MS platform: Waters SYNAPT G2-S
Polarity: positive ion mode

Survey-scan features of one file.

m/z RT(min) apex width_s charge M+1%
276.906 6.97 1.8e2 16 - -
254.871 6.97 1.1e2 11 - -
239.161 6.97 1.0e2 29 - -
210.902 6.97 8.9e1 7 - -
216.940 6.99 1.9e2 7 - -
185.007 6.99 1.8e2 20 - -
172.987 6.99 1.8e2 48 - -
179.126 6.99 9.8e1 20 - -
186.923 7.01 1.8e2 17 - -
210.934 7.01 1.8e2 9 - -
197.920 7.01 1.8e2 25 - -
280.871 7.01 1.8e2 59 - -
184.992 7.01 1.7e2 20 - -
270.917 7.01 1.5e2 7 - -
194.941 7.02 1.6e2 32 - -
133.101 7.02 1.2e2 6 - -
150.027 7.02 1.2e2 14 - -
209.940 7.02 9.2e1 15 - -
271.263 7.04 3.2e2 14 - -
282.221 7.04 1.9e2 43 - -
190.986 7.04 1.8e2 39 - -
365.101 7.04 1.5e2 24 - -
114.948 7.04 1.4e2 42 - -
220.060 7.04 1.3e2 17 - -
169.088 7.04 1.2e2 8 - -
178.987 7.04 1.2e2 15 - -
195.911 7.04 1.0e2 17 - -
257.227 7.04 1.0e2 16 - -
210.952 7.04 9.0e1 6 - -
225.131 7.06 2.7e2 80 - -
220.936 7.06 1.2e2 61 - -
152.931 7.06 1.2e2 11 - -
176.915 7.06 1.1e2 19 - -
112.969 7.06 1.0e2 7 - -
429.241 7.09 3.2e2 8 - -
274.898 7.09 1.4e2 13 - -
159.946 7.09 1.4e2 31 - -
274.879 7.09 1.4e2 24 - -
116.932 7.10 1.5e2 57 - -
250.918 7.10 9.2e1 15 - -
146.997 7.12 1.4e2 13 - -
132.101 7.12 9.3e1 15 - -
299.295 7.14 2.8e2 6 - -
282.052 7.14 2.6e2 12 - -
136.990 7.14 2.1e2 14 - -
146.905 7.14 1.8e2 10 - -
212.938 7.14 1.0e2 10 - -
183.912 7.14 9.7e1 13 - -
188.926 7.15 1.8e2 15 - -
276.908 7.15 1.6e2 20 - -
176.970 7.15 1.4e2 14 - -
234.936 7.15 1.3e2 39 - -
258.906 7.15 1.2e2 13 - -
139.051 7.15 9.8e1 30 - -
252.878 7.15 9.4e1 10 - -
310.876 7.15 8.9e1 11 - -
192.941 7.17 2.5e2 95 - -
193.930 7.17 1.6e2 29 - -
158.972 7.17 1.4e2 12 - -
224.927 7.17 1.3e2 11 - -
182.957 7.17 1.3e2 10 - -
179.914 7.17 1.1e2 13 - -
298.879 7.17 1.1e2 4 - -
245.078 7.17 1.0e2 17 - -
140.980 7.17 9.7e1 13 - -
414.267 7.19 1.6e2 26 - -
318.870 7.19 1.4e2 25 - -
188.935 7.19 1.2e2 21 - -
284.896 7.19 1.1e2 17 - -
211.940 7.19 1.0e2 9 - -
148.965 7.19 8.9e1 9 - -
272.930 7.20 1.5e2 25 - -
240.890 7.20 1.4e2 20 - -
172.941 7.20 1.4e2 47 - -
176.979 7.20 1.2e2 26 - -
319.084 7.20 1.2e2 17 - -
286.893 7.20 1.1e2 12 - -
167.019 7.20 1.1e2 33 - -
175.952 7.20 1.0e2 17 - -
150.112 7.23 3.4e2 34 - -
153.003 7.23 1.3e2 42 - -
290.892 7.23 1.0e2 6 - -
274.895 7.23 9.6e1 12 - -
186.965 7.25 2.4e2 38 - -
184.930 7.25 1.8e2 12 - -
365.104 7.25 1.8e2 45 - -
190.944 7.25 1.6e2 7 - -
174.950 7.25 1.5e2 7 - -
137.964 7.25 1.5e2 19 - -
248.957 7.25 1.3e2 12 - -
174.934 7.25 9.7e1 11 - -
194.956 7.27 3.1e2 10 - -
214.917 7.27 2.3e2 16 - -
212.920 7.27 2.1e2 10 - -
180.924 7.27 1.4e2 6 - -
195.121 7.27 1.4e2 47 - -
193.942 7.27 1.2e2 8 - -
178.949 7.27 1.2e2 6 - -
232.912 7.27 1.1e2 22 - -
270.915 7.27 9.8e1 15 - -
236.949 7.28 1.5e2 27 - -
192.139 7.28 1.2e2 25 - -
155.154 7.28 9.9e1 16 - -
316.867 7.28 9.2e1 11 - -
242.913 7.30 8.9e1 6 - -
257.245 7.32 2.2e2 9 - -
220.112 7.32 1.5e2 40 - -
134.974 7.32 1.2e2 7 - -
146.905 7.32 1.0e2 9 - -
114.091 7.32 1.0e2 18 - -
234.866 7.33 1.5e2 8 - -
176.976 7.33 1.5e2 12 - -
182.982 7.33 1.3e2 7 - -
132.904 7.33 1.1e2 12 - -
200.980 7.35 3.0e2 17 - -
191.918 7.35 1.7e2 20 - -
159.013 7.35 1.3e2 97 - -
136.948 7.35 1.2e2 8 - -
175.953 7.35 1.0e2 7 - -
258.890 7.35 9.4e1 11 - -
248.942 7.35 9.4e1 26 - -
188.924 7.38 1.6e2 23 - -
154.932 7.38 1.4e2 42 - -
172.954 7.38 1.4e2 13 - -
220.937 7.38 1.4e2 15 - -
237.946 7.38 1.1e2 11 - -
104.963 7.38 1.1e2 21 - -
220.061 7.38 1.1e2 16 - -
283.047 7.40 1.9e2 7 - -
180.109 7.40 1.4e2 30 - -
135.044 7.40 1.1e2 8 - -
283.028 7.40 8.9e1 10 - -
304.894 7.41 1.2e2 12 - -
256.888 7.41 1.1e2 21 - -
226.924 7.41 1.1e2 19 - -
136.922 7.41 9.3e1 29 - -
116.971 7.43 2.1e2 38 - -
185.005 7.43 1.5e2 18 - -
141.935 7.43 1.4e2 41 - -
171.977 7.43 1.4e2 16 - -
185.911 7.43 1.3e2 12 - -
238.942 7.43 1.3e2 12 - -
250.901 7.43 1.2e2 12 - -
180.908 7.43 1.2e2 36 - -
213.934 7.43 1.1e2 9 - -
157.082 7.43 9.8e1 15 - -
194.943 7.45 2.0e2 19 - -
144.998 7.45 1.8e2 20 - -
135.942 7.45 1.8e2 4 - -
182.959 7.45 1.7e2 11 - -
254.869 7.45 1.4e2 28 - -
188.933 7.45 1.4e2 9 - -
242.921 7.45 1.4e2 16 - -
238.890 7.45 1.3e2 10 - -
194.908 7.45 1.2e2 26 - -
228.874 7.45 1.2e2 22 - -
229.892 7.45 1.2e2 10 - -
246.886 7.45 1.1e2 16 - -
136.953 7.45 1.1e2 37 - -
212.949 7.45 9.1e1 14 - -
177.913 7.46 2.1e2 6 - -
248.901 7.46 2.0e2 13 - -
214.916 7.46 1.9e2 14 - -
176.988 7.46 1.7e2 23 - -
264.912 7.46 1.4e2 19 - -
167.927 7.46 9.1e1 12 - -
241.882 7.46 8.8e1 10 - -
318.051 7.48 1.2e2 14 - -
128.985 7.48 1.1e2 5 - -
256.901 7.48 9.1e1 9 - -
190.987 7.50 1.8e2 15 - -
160.976 7.50 1.7e2 23 - -
191.084 7.50 1.7e2 25 - -
164.915 7.50 1.3e2 18 - -
233.073 7.50 1.3e2 20 - -
182.980 7.53 1.5e2 10 - -
195.911 7.53 1.4e2 20 - -
258.951 7.53 1.3e2 36 - -
216.927 7.53 1.3e2 10 - -
166.929 7.53 1.2e2 13 - -
122.019 7.53 1.1e2 34 - -
250.159 7.53 1.0e2 21 - -
230.144 7.53 9.7e1 45 - -
203.015 7.53 9.5e1 11 - -
172.921 7.53 9.3e1 19 - -
158.040 7.54 2.5e2 11 - -
179.910 7.54 1.8e2 11 - -
236.946 7.54 1.6e2 11 - -
184.992 7.54 1.5e2 22 - -
220.905 7.54 1.3e2 39 - -
245.077 7.54 1.3e2 21 - -
274.882 7.54 1.3e2 16 - -
198.911 7.54 1.2e2 11 - -
258.887 7.54 1.1e2 10 - -
188.130 7.54 1.1e2 19 - -
138.970 7.54 1.1e2 8 - -
224.927 7.56 1.2e2 19 - -
190.964 7.56 1.2e2 27 - -
232.909 7.56 1.1e2 6 - -
217.121 7.56 1.0e2 18 - -
173.096 7.58 1.4e2 12 - -
220.935 7.58 1.3e2 13 - -
141.071 7.58 1.2e2 27 - -
114.948 7.58 1.0e2 23 - -
355.069 7.59 2.8e2 16 - -
162.969 7.59 1.5e2 41 - -
172.987 7.61 2.4e2 17 - -
209.928 7.61 1.8e2 54 - -
172.095 7.61 1.4e2 14 - -
274.896 7.61 1.3e2 13 - -
230.890 7.63 3.0e2 12 - -
178.949 7.63 1.6e2 29 - -
118.967 7.63 1.1e2 46 - -
264.896 7.63 1.1e2 14 - -
242.923 7.63 1.0e2 11 - -
230.928 7.65 1.8e2 16 - -
228.945 7.65 1.5e2 34 - -
194.941 7.65 1.5e2 9 - -
309.203 7.65 1.3e2 48 - -
233.098 7.65 1.2e2 23 - -
290.892 7.65 1.1e2 8 - -
168.955 7.65 1.1e2 11 - -
135.043 7.65 1.1e2 10 - -
188.936 7.65 1.1e2 7 - -
179.912 7.65 1.0e2 8 - -
286.890 7.65 9.0e1 19 - -
183.912 7.65 8.9e1 11 - -
236.948 7.67 1.4e2 15 - -
445.121 7.67 1.3e2 23 - -
108.958 7.69 1.2e2 49 - -
159.946 7.69 1.2e2 31 - -
236.878 7.69 1.1e2 15 - -
176.948 7.69 1.0e2 8 - -
318.869 7.71 1.3e2 10 - -
154.983 7.71 1.2e2 11 - -
111.023 7.71 1.1e2 13 - -
212.934 7.71 1.1e2 21 - -
246.932 7.71 1.1e2 10 - -
194.911 7.71 9.5e1 18 - -
292.888 7.71 9.4e1 5 - -
213.933 7.71 8.8e1 14 - -
228.892 7.72 2.9e2 14 - -
188.975 7.72 2.3e2 25 - -
133.978 7.72 1.7e2 22 - -
232.908 7.72 1.5e2 9 - -
178.923 7.72 1.1e2 17 - -
136.922 7.72 1.0e2 14 - -
117.946 7.72 1.0e2 5 - -
248.951 7.72 9.2e1 7 - -
217.103 7.74 2.4e2 66 - -
172.093 7.74 1.8e2 12 - -
248.899 7.74 1.5e2 28 - -
276.907 7.74 1.5e2 18 - -
196.133 7.74 1.4e2 41 - -
175.971 7.74 1.2e2 8 - -
185.031 7.74 1.1e2 18 - -
135.941 7.74 1.0e2 12 - -
192.961 7.76 2.5e2 28 - -
414.266 7.76 1.5e2 7 - -
157.046 7.76 1.4e2 21 - -
102.948 7.76 1.2e2 27 - -
166.946 7.76 1.2e2 9 - -
258.953 7.76 1.1e2 5 - -
232.917 7.76 9.9e1 18 - -
294.112 7.76 9.1e1 16 - -
190.985 7.77 1.7e2 13 - -
357.069 7.77 1.2e2 13 - -
134.069 7.77 1.1e2 7 - -
182.980 7.79 1.5e2 13 - -
177.956 7.79 1.2e2 24 - -
365.106 7.79 1.1e2 9 - -
212.938 7.79 1.1e2 10 - -
211.939 7.79 1.1e2 9 - -
192.911 7.79 9.0e1 7 - -
203.004 7.82 1.9e2 9 - -
197.920 7.82 1.8e2 22 - -
254.866 7.82 1.6e2 20 - -
186.924 7.82 1.4e2 9 - -
250.962 7.82 1.3e2 23 - -
172.993 7.82 1.1e2 7 - -
141.071 7.82 1.0e2 23 - -
157.084 7.82 9.4e1 17 - -
172.952 7.84 1.0e2 11 - -
290.889 7.85 1.6e2 13 - -
178.984 7.85 1.4e2 13 - -
348.882 7.85 1.1e2 11 - -
146.996 7.85 9.9e1 9 - -
283.030 7.87 3.1e2 9 - -
180.067 7.87 1.9e2 18 - -
227.021 7.87 1.6e2 8 - -
258.250 7.87 1.6e2 7 - -
207.032 7.87 1.4e2 8 - -
284.295 7.87 1.1e2 18 - -
119.086 7.89 3.3e2 5 - -
131.085 7.89 3.0e2 9 - -
282.221 7.89 2.6e2 23 - -
255.209 7.89 2.2e2 8 - -
356.069 7.89 2.2e2 24 - -
298.081 7.89 1.8e2 10 - -
266.149 7.89 1.8e2 20 - -
205.158 7.89 1.8e2 19 - -
167.034 7.89 1.4e2 7 - -
256.263 7.89 1.4e2 35 - -
134.061 7.89 1.3e2 13 - -
201.163 7.89 1.3e2 7 - -
229.195 7.89 1.3e2 12 - -
241.194 7.89 1.2e2 8 - -
225.162 7.89 1.2e2 22 - -
221.115 7.89 1.0e2 8 - -
199.147 7.89 1.0e2 7 - -
117.070 7.90 1.5e2 8 - -
235.147 7.90 1.2e2 7 - -
221.153 7.90 9.5e1 7 - -
200.977 7.92 1.8e2 8 - -
216.938 7.92 1.6e2 8 - -
204.946 7.92 1.5e2 18 - -
174.933 7.92 1.3e2 8 - -
284.895 7.92 1.3e2 9 - -
208.883 7.92 1.2e2 19 - -
236.878 7.92 1.0e2 12 - -
180.925 7.92 1.0e2 7 - -
185.892 7.92 1.0e2 7 - -
209.951 7.94 3.3e2 15 - -
429.239 7.94 3.1e2 38 - -
225.130 7.94 2.3e2 7 - -
230.931 7.94 1.5e2 8 - -
158.973 7.94 1.4e2 7 - -
256.896 7.94 1.4e2 14 - -
212.963 7.94 1.4e2 18 - -
154.932 7.94 1.4e2 7 - -
174.951 7.94 1.2e2 7 - -
164.915 7.94 1.1e2 12 - -
237.944 7.94 1.0e2 12 - -
226.158 7.94 9.4e1 19 - -
266.149 7.97 1.8e2 20 - -
147.081 7.97 1.7e2 7 - -
147.117 7.97 1.5e2 8 - -
224.063 7.97 1.5e2 14 - -
271.241 7.97 1.4e2 12 - -
221.132 7.97 1.4e2 7 - -
237.163 7.97 1.2e2 18 - -
105.070 7.97 1.1e2 18 - -
163.111 7.98 1.9e2 11 - -
113.132 7.98 9.2e1 13 - -
170.914 8.00 2.7e2 27 - -
254.869 8.00 1.6e2 17 - -
154.942 8.00 1.6e2 18 - -
265.130 8.00 1.6e2 12 - -
158.041 8.00 1.5e2 7 - -
189.988 8.00 1.0e2 18 - -
230.869 8.00 9.9e1 10 - -
180.947 8.02 3.3e2 29 - -
173.078 8.02 2.8e2 10 - -
130.159 8.02 2.7e2 10 - -
200.980 8.02 2.6e2 24 - -
186.966 8.02 2.4e2 23 - -
188.926 8.02 1.8e2 10 - -
142.984 8.02 1.5e2 13 - -
264.873 8.02 1.3e2 7 - -
200.972 8.02 1.3e2 11 - -
152.979 8.02 1.2e2 12 - -
172.974 8.02 9.8e1 19 - -
180.975 8.03 1.9e2 22 - -
184.992 8.03 1.7e2 16 - -
172.955 8.03 1.2e2 13 - -
173.096 8.05 1.7e2 17 - -
191.106 8.05 1.4e2 11 - -
186.185 8.05 1.4e2 16 - -
175.112 8.05 1.2e2 16 - -
173.132 8.07 2.8e2 10 - -
220.112 8.07 2.1e2 36 - -
243.209 8.07 1.9e2 12 - -
269.226 8.07 1.8e2 17 - -
300.297 8.07 1.6e2 7 - -
255.210 8.07 1.5e2 10 - -
220.060 8.07 1.5e2 7 - -
164.079 8.07 1.3e2 29 - -
226.158 8.07 1.1e2 6 - -
221.131 8.07 8.8e1 6 - -
136.990 8.09 2.0e2 20 - -
138.965 8.09 1.9e2 30 - -
206.915 8.09 1.8e2 28 - -
176.946 8.09 1.5e2 27 - -
160.975 8.09 1.2e2 37 - -
129.069 8.09 1.2e2 7 - -
144.997 8.09 1.1e2 7 - -
232.908 8.09 9.4e1 7 - -
137.002 8.09 9.3e1 13 - -
111.011 8.11 2.4e2 19 - -
244.935 8.11 2.1e2 6 - -
182.960 8.11 1.8e2 12 - -
414.268 8.11 1.4e2 14 - -
290.887 8.11 1.2e2 12 - -
122.019 8.11 1.2e2 12 - -
185.029 8.11 1.2e2 19 - -
191.918 8.11 1.2e2 18 - -
274.882 8.11 9.7e1 8 - -
183.095 8.13 2.4e2 30 - -
372.101 8.13 1.6e2 12 - -
429.088 8.13 1.5e2 7 - -
